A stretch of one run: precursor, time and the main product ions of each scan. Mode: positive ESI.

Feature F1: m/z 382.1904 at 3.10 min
103.051:20 106.064:20 120.079:85 123.040:24 129.100:37 136.073:100 143.116:22 158.054:21 160.067:24 162.095:20 168.096:23 173.126:20 178.044:21 180.098:26 201.086:26 204.099:65 223.104:95 251.135:25 271.109:24 292.083:21 380.154:22 382.190:20

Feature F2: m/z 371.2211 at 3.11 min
107.046:43 116.070:38 120.080:65 130.059:42 133.083:100 152.105:44 163.124:32 167.066:33 169.123:34 175.082:60 177.108:40 186.080:49 203.073:47 205.094:33 214.102:59 234.073:40 285.142:47 313.073:33 314.122:37 355.175:44 369.129:35 369.170:44

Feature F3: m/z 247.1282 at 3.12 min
101.066:16 103.053:21 103.068:16 104.063:16 109.075:23 120.078:33 128.063:15 131.046:100 145.061:29 147.076:17 158.065:26 160.055:15 171.107:18 176.102:19 182.044:20 184.082:18 187.069:26 188.071:31 188.103:19 189.102:18 202.062:15 204.149:17

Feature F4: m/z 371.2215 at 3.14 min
110.067:37 120.081:38 129.064:35 129.099:46 133.083:100 160.070:41 161.057:44 175.083:54 177.107:48 188.105:36 194.074:46 196.139:37 197.125:52 202.080:38 203.080:51 212.105:34 214.104:84 214.150:35 224.087:35 240.099:35 327.113:39 369.136:42

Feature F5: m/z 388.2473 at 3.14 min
129.102:12 133.084:100 134.062:9 134.083:11 136.075:8 157.060:7 163.034:7 167.081:7 175.091:7 177.109:39 178.033:7 187.086:7 209.087:7 229.116:7 240.128:7 241.097:7 283.170:8 340.098:8 370.170:7 371.223:30 372.131:7 386.146:12

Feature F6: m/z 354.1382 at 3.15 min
129.062:25 130.065:50 134.057:46 136.074:49 149.068:26 150.051:80 151.052:24 152.066:100 153.066:30 158.085:28 159.090:50 159.109:54 163.084:77 164.064:31 207.070:32 225.084:40 249.095:42 275.112:36 279.101:28 280.116:27 281.123:36 293.119:27

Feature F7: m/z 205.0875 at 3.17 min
100.989:23 115.051:17 120.079:20 126.038:24 129.069:18 137.105:24 137.124:17 139.051:41 144.082:17 145.014:100 148.080:26 149.104:17 159.042:40 161.007:22 161.062:26 162.093:28 163.021:49 177.101:23 181.031:21 183.073:27 189.040:42 189.142:17

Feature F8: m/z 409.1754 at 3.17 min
116.071:19 117.066:17 120.081:17 136.075:31 156.074:20 160.074:17 172.084:19 192.057:21 202.086:30 217.144:22 219.107:18 231.107:18 240.133:20 261.113:19 265.112:17 274.096:23 349.175:33 363.181:19 384.228:18 407.185:89 407.234:18 409.177:100

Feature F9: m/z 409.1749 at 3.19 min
107.049:28 120.079:38 136.074:84 143.087:23 146.061:30 148.070:32 168.103:22 219.111:25 222.120:25 251.094:37 265.111:41 267.110:25 306.149:22 307.132:23 349.177:44 351.145:22 361.214:43 362.192:26 363.185:27 365.176:24 407.183:100 409.180:75

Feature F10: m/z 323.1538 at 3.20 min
107.049:24 114.053:13 115.056:12 120.078:18 124.073:100 125.077:21 126.054:13 129.099:20 136.072:23 137.057:18 138.087:17 149.056:12 154.083:13 175.079:18 177.060:12 180.099:15 190.080:11 246.111:15 260.127:19 304.117:11 305.169:11 306.128:10

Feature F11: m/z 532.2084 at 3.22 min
136.073:3 175.071:3 225.067:3 229.146:3 231.058:6 232.058:5 232.093:4 237.087:4 249.068:4 251.085:6 265.080:6 275.085:17 276.090:3 293.075:7 297.109:11 325.099:6 342.103:6 458.122:4 473.134:100 474.140:23 475.142:7 532.211:9

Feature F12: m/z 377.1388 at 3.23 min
98.096:5 109.028:7 110.066:7 129.103:12 130.059:9 138.094:6 163.081:5 171.078:5 172.084:19 177.095:6 188.067:5 198.058:11 200.078:8 216.073:13 243.083:100 244.086:11 245.086:5 272.174:6 286.137:7 295.094:5 359.120:6 377.139:33

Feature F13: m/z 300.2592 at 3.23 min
114.090:6 120.080:6 128.104:35 129.105:9 130.063:5 142.119:100 143.120:16 156.137:9 158.092:5 159.086:8 160.076:5 167.075:5 199.081:4 212.063:6 213.191:8 216.201:5 224.094:7 239.053:5 254.170:4 255.111:4 282.250:5 300.255:23

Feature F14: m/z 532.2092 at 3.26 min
173.127:3 216.086:3 220.079:3 225.118:3 229.143:3 231.064:3 260.071:3 265.084:5 273.084:4 275.086:19 293.073:4 297.102:9 312.102:3 319.082:5 325.103:6 342.105:5 473.136:100 474.136:23 475.148:4 530.194:3 530.240:4 532.211:9

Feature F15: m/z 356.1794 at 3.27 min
120.081:33 130.063:28 134.056:36 135.063:20 136.074:24 150.051:35 152.067:20 153.071:29 154.085:19 161.073:20 162.086:20 163.082:23 200.132:23 279.100:24 280.104:49 281.075:22 285.108:26 296.094:21 311.126:26 354.130:31 354.165:22 356.178:100

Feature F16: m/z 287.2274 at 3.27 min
130.085:39 135.078:20 136.079:23 144.060:19 150.057:19 154.156:73 158.062:19 161.061:23 170.054:29 172.073:18 172.166:42 175.042:23 185.069:20 186.122:19 199.175:19 200.064:28 217.185:56 228.060:21 229.088:28 269.209:20 285.115:22 287.228:100

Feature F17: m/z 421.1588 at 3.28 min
110.071:20 133.062:26 136.072:19 149.056:17 151.040:19 163.091:15 167.083:15 181.051:16 217.046:38 218.074:21 227.097:15 231.079:16 233.043:18 271.073:16 278.102:18 291.117:15 337.100:16 360.122:16 363.155:41 403.188:16 404.161:24 421.164:100

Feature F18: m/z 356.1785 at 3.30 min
120.078:28 129.099:11 134.056:12 141.101:21 150.054:14 152.066:13 155.115:15 166.083:14 200.138:24 221.095:14 226.094:12 226.148:12 257.110:17 258.113:12 279.098:13 280.106:25 281.118:12 285.105:22 296.095:17 311.120:16 354.133:18 356.180:100

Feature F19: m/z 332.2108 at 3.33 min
122.062:7 123.041:8 128.103:12 129.105:8 146.059:7 152.085:6 161.070:8 165.055:7 167.084:6 170.062:6 173.125:100 174.126:10 175.080:11 176.077:6 184.050:6 201.120:8 223.071:9 224.099:7 227.103:9 232.078:6 268.181:6 316.117:6

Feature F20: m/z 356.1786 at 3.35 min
110.069:19 111.054:21 120.080:25 130.061:19 133.065:18 141.101:29 150.051:27 152.066:21 155.113:51 183.109:24 200.135:45 226.092:22 240.078:19 254.100:21 279.100:19 280.109:29 285.110:30 296.096:28 338.128:21 354.132:23 354.182:18 356.177:100

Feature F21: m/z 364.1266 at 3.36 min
120.078:15 123.061:12 129.100:16 136.074:14 137.055:16 147.045:11 164.105:15 172.108:17 190.049:26 217.128:14 218.042:23 231.055:13 253.092:12 268.096:16 271.082:14 288.110:11 306.119:14 320.124:12 344.127:12 346.112:100 347.107:21 364.122:96

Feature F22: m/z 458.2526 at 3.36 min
116.073:12 120.076:19 123.042:17 129.098:12 136.074:37 139.036:17 149.058:18 204.104:13 205.131:19 206.113:100 207.115:25 220.127:15 221.127:15 222.107:84 223.113:30 229.151:18 292.196:25 293.182:22 310.207:14 440.138:13 441.231:19 458.253:69

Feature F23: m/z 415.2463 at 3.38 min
116.067:35 129.099:77 133.084:100 144.079:39 157.098:33 158.112:48 164.068:39 174.083:54 175.086:37 177.108:75 195.114:37 197.088:43 199.106:37 201.114:39 217.046:32 219.068:45 226.108:39 247.099:40 354.174:43 355.107:39 381.154:42 413.179:40

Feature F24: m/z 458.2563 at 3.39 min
107.048:13 112.109:9 123.042:11 129.100:8 136.073:8 149.056:9 165.051:12 205.131:16 206.113:89 207.114:15 221.125:17 222.108:100 223.112:26 236.122:8 276.198:11 277.186:13 292.195:9 293.184:12 294.210:9 310.208:11 441.232:16 458.257:61

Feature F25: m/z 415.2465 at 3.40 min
120.081:13 123.041:14 127.034:16 129.100:12 130.082:14 133.083:100 137.059:12 159.113:12 177.107:79 181.082:12 187.092:12 188.066:12 195.109:11 221.125:12 229.152:13 231.063:12 251.094:15 255.121:14 271.102:12 276.083:16 398.158:19 413.167:11

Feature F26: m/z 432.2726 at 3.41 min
131.068:3 133.083:100 134.087:9 175.094:5 177.109:65 178.109:6 187.141:3 195.116:3 221.129:12 232.088:3 239.145:5 265.157:4 287.124:3 293.141:4 327.194:6 328.188:3 371.218:5 396.179:3 415.246:25 416.252:4 430.135:5 430.207:4

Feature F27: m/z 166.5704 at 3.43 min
93.932:17 94.048:16 103.053:44 107.047:93 116.048:39 119.044:31 121.063:51 128.050:24 132.019:40 134.041:26 135.044:64 136.055:64 145.106:17 148.054:100 155.058:53 156.060:18 158.040:20 161.025:43 161.048:18 163.066:39 163.088:17 164.066:27

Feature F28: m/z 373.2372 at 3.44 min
120.079:30 129.062:18 129.100:19 136.075:21 147.044:22 191.056:19 192.097:23 196.140:87 197.122:100 214.150:25 215.136:34 231.089:26 245.108:87 254.103:19 268.140:22 270.076:22 288.147:67 310.098:24 327.102:51 328.109:21 332.135:30 332.176:26

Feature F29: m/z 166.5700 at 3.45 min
60.040:26 103.055:59 107.030:37 107.050:70 108.058:26 110.032:28 110.970:35 116.050:57 120.080:45 128.048:36 129.992:26 133.029:30 135.045:53 136.051:100 148.023:27 148.052:58 152.001:26 155.060:61 158.040:36 161.025:50 163.062:100 165.049:26

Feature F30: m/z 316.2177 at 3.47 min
105.068:15 120.077:16 123.041:16 132.100:14 134.066:21 139.083:14 146.060:15 149.056:25 150.083:16 157.130:100 158.151:39 168.080:15 186.095:19 188.065:27 188.113:19 190.084:16 204.105:20 245.182:16 249.130:15 254.085:18 273.110:14 314.154:16

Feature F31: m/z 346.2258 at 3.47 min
101.070:17 103.054:19 142.119:47 143.117:23 150.059:19 172.081:17 174.086:19 181.063:32 187.139:100 202.092:45 204.063:16 204.109:26 207.109:18 220.102:23 227.112:24 245.104:28 265.126:29 284.120:16 300.148:17 302.151:26 328.141:17 329.132:21

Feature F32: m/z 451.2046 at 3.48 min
116.068:7 120.076:11 136.075:8 157.131:6 160.074:6 173.122:7 183.106:6 190.042:6 225.077:8 228.102:6 233.145:7 239.060:6 252.093:6 256.063:7 291.105:6 292.119:8 306.149:5 393.199:35 394.202:12 449.176:7 449.224:6 451.205:100

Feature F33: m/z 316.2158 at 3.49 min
120.076:46 123.015:24 130.060:25 132.098:33 134.066:24 140.066:28 144.080:25 145.053:31 146.058:25 149.055:29 157.128:100 158.146:39 160.074:23 161.053:28 185.125:40 188.066:50 188.111:33 195.085:23 197.156:23 203.129:37 213.055:24 228.098:24

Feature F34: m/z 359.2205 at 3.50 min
98.022:20 110.022:16 120.079:14 129.098:18 138.088:25 141.098:68 142.096:13 155.114:92 156.099:25 166.084:34 172.111:16 180.099:28 183.110:44 200.135:100 201.119:61 216.102:14 228.125:19 254.158:13 255.109:14 283.164:20 325.166:13 357.145:21

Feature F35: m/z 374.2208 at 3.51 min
102.052:19 114.061:9 119.077:10 120.079:13 129.061:10 132.097:24 139.074:9 152.101:9 170.114:12 180.096:10 182.072:9 186.087:9 197.124:72 215.134:100 225.124:10 242.144:13 243.127:12 247.092:9 270.075:11 288.144:15 315.156:9 372.165:9

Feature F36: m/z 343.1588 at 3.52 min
96.042:40 103.050:35 120.079:46 128.045:16 131.047:17 137.059:21 146.057:100 164.067:16 185.162:58 188.067:21 190.077:16 199.177:22 229.150:18 233.052:16 237.087:40 245.175:18 265.081:74 266.082:59 283.084:19 297.103:46 298.105:15 343.157:55

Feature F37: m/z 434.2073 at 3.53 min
107.047:81 123.041:74 124.071:16 129.097:20 133.082:19 147.037:25 155.067:78 156.071:16 173.126:17 178.080:17 181.039:16 183.061:100 193.082:87 194.086:25 216.093:17 249.111:19 252.154:24 256.123:15 330.139:16 348.118:22 432.170:14 434.204:36

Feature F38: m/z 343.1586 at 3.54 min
96.043:27 120.080:20 146.057:30 162.047:11 166.084:13 185.161:34 188.067:13 205.060:15 222.061:10 233.053:21 237.084:21 239.068:9 242.080:9 245.177:15 265.081:100 266.083:27 267.057:16 297.105:37 298.110:17 300.122:8 341.146:8 343.161:23

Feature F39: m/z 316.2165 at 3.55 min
114.088:13 120.075:16 121.043:15 123.040:21 124.073:14 138.057:17 148.069:15 157.129:100 160.064:17 170.095:13 174.084:16 194.102:12 196.169:14 197.097:16 214.088:14 227.094:15 245.181:15 255.110:16 257.074:13 270.110:23 272.130:13 314.178:15

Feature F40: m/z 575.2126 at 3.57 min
130.082:47 136.074:20 147.110:44 153.059:15 156.009:28 173.123:21 231.060:32 247.057:16 262.055:18 275.050:100 276.053:19 285.023:18 287.014:18 288.110:16 312.112:18 323.080:22 339.129:19 351.080:22 352.084:19 368.082:24 383.104:60 411.095:36

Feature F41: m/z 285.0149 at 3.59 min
92.048:15 93.052:4 108.043:100 109.045:10 130.013:14 131.015:2 132.011:6 133.103:2 156.008:94 157.010:11 158.003:4 184.067:2 285.016:2

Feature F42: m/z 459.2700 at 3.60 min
129.102:10 130.052:8 133.083:100 134.090:9 136.045:7 136.073:9 147.083:8 165.053:7 177.107:36 178.101:7 189.086:10 199.175:11 205.128:8 206.111:11 217.137:8 218.083:10 231.165:7 245.076:7 271.044:7 456.228:9 457.228:13 459.264:13

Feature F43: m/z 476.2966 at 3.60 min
89.055:3 117.088:3 129.099:5 131.068:9 133.083:100 134.088:10 135.094:4 165.045:3 175.092:7 177.109:74 178.112:8 195.117:6 221.133:10 239.142:3 265.155:5 270.124:3 283.169:4 353.211:3 371.219:4 415.245:7 459.272:24 460.272:7

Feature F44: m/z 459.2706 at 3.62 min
110.070:4 124.073:5 129.095:5 131.070:4 133.056:4 133.083:100 134.084:9 134.107:4 136.071:11 139.032:6 177.108:42 201.118:5 205.130:5 215.134:13 216.092:4 217.132:7 227.174:5 249.109:6 272.131:4 273.077:5 332.145:4 456.224:4

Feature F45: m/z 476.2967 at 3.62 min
89.059:3 131.067:4 133.083:100 134.086:8 136.072:3 157.131:2 175.092:4 177.108:59 177.154:3 178.110:5 221.133:13 223.144:2 239.143:3 265.157:3 283.167:3 309.179:4 327.192:4 371.216:2 415.248:5 459.271:17 460.268:6 476.290:4

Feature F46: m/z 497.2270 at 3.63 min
110.067:9 120.078:15 130.063:8 144.073:10 156.073:9 158.085:8 173.122:7 175.089:10 201.113:7 217.081:8 235.094:7 245.121:8 255.107:7 296.175:8 304.111:11 312.194:8 347.119:9 427.256:11 451.223:9 478.174:10 495.313:9 497.223:100

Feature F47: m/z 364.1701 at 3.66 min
120.078:38 150.053:33 157.096:37 158.093:42 161.059:100 166.085:37 180.093:34 183.111:57 185.056:34 186.073:44 187.059:38 188.067:38 201.118:51 203.117:35 215.131:38 218.120:34 227.068:37 246.120:58 303.116:34 305.101:46 322.140:35 327.085:34

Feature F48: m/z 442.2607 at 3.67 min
107.047:16 149.056:6 205.129:19 206.113:100 207.115:15 208.116:3 220.128:10 223.138:8 276.200:11 277.185:17 278.188:3 294.210:11 424.248:3 425.233:10 426.238:3 442.259:32

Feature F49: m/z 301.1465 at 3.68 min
110.067:19 124.074:25 129.067:20 129.097:36 136.071:22 143.112:19 146.114:21 157.098:19 161.052:19 183.080:19 184.092:20 195.006:19 198.099:20 201.062:20 212.096:34 240.095:36 243.105:100 243.141:18 244.113:77 255.056:22 259.040:20 259.144:17

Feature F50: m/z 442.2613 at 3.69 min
107.047:15 112.110:2 149.057:4 205.129:17 206.113:100 207.115:14 220.128:7 221.132:2 223.139:4 276.201:10 277.186:15 278.188:3 294.210:11 425.234:8 442.261:22

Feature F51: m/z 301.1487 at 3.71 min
119.088:17 120.081:25 123.068:21 135.044:18 136.072:19 147.042:24 153.079:18 175.066:22 180.097:46 188.070:21 188.106:22 203.067:20 213.128:19 221.098:19 225.099:23 227.107:18 228.081:22 239.068:22 243.109:100 244.114:71 255.069:18 282.076:20

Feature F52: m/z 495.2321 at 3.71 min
129.100:35 136.073:25 147.044:33 149.057:34 151.080:20 154.046:23 166.083:24 175.035:35 191.026:20 283.083:24 311.089:21 325.104:26 351.080:22 380.151:19 408.138:100 409.140:22 427.260:23 437.227:33 477.284:26 479.205:23 493.221:22 495.230:99

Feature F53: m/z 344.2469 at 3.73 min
110.069:17 132.100:22 136.070:17 143.049:19 161.057:26 163.066:19 176.069:17 183.111:16 185.161:100 186.159:31 199.175:15 207.072:16 207.109:15 219.097:15 231.164:20 239.065:20 245.181:30 267.057:26 285.063:22 286.110:18 298.129:15 300.120:15

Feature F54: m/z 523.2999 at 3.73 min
120.080:17 122.085:15 136.073:38 140.073:16 156.077:15 190.130:16 201.117:27 213.116:14 215.135:16 269.126:16 289.145:16 295.162:14 306.169:24 356.096:14 421.141:16 453.270:26 461.302:20 506.119:14 507.215:14 521.167:17 521.249:44 523.302:100

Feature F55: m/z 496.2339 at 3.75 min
147.041:8 149.056:16 161.056:13 175.035:62 177.050:7 191.027:8 232.092:9 246.106:7 283.088:14 309.069:17 325.100:17 326.102:7 350.096:8 351.080:22 352.081:9 380.142:6 382.154:7 408.135:92 409.139:27 425.164:8 479.208:9 496.235:100

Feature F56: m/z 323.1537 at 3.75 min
96.077:3 124.074:22 136.073:48 137.076:5 138.088:3 139.036:2 164.067:100 165.069:11 182.077:21 183.082:3 249.082:2

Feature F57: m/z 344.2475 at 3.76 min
103.049:19 105.066:24 131.048:24 136.071:24 137.019:25 145.062:23 159.086:24 163.035:21 185.157:46 190.081:23 199.181:44 204.058:29 208.077:21 217.045:26 221.057:26 227.071:22 239.067:50 249.048:35 267.061:100 268.064:22 326.129:25 342.162:21

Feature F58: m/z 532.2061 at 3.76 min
102.051:41 120.079:44 136.073:46 143.112:43 159.082:44 181.054:55 187.104:42 201.122:90 210.089:40 217.113:57 225.068:43 229.117:45 231.060:55 319.071:52 332.100:40 339.154:40 340.134:52 342.106:39 473.134:100 474.145:39 530.187:41 532.206:55

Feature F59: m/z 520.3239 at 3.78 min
131.068:3 133.083:100 134.087:8 136.075:3 156.009:4 175.092:4 177.108:72 178.112:7 179.119:2 221.135:16 223.143:2 235.104:2 265.158:7 283.167:4 309.186:4 327.201:3 353.214:3 415.254:2 459.273:6 503.297:29 504.299:6 505.304:2

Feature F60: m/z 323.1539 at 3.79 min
96.079:3 124.073:23 125.076:2 136.073:74 137.076:7 164.067:100 165.072:10 182.078:25 183.082:2 192.097:2 321.094:2

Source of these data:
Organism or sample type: Homo sapiens
MS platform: maXis
Study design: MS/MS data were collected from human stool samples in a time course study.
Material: stool
Method: maXis instrument, MS/MS
Data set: Human Stool Study from Human Stool
Accession: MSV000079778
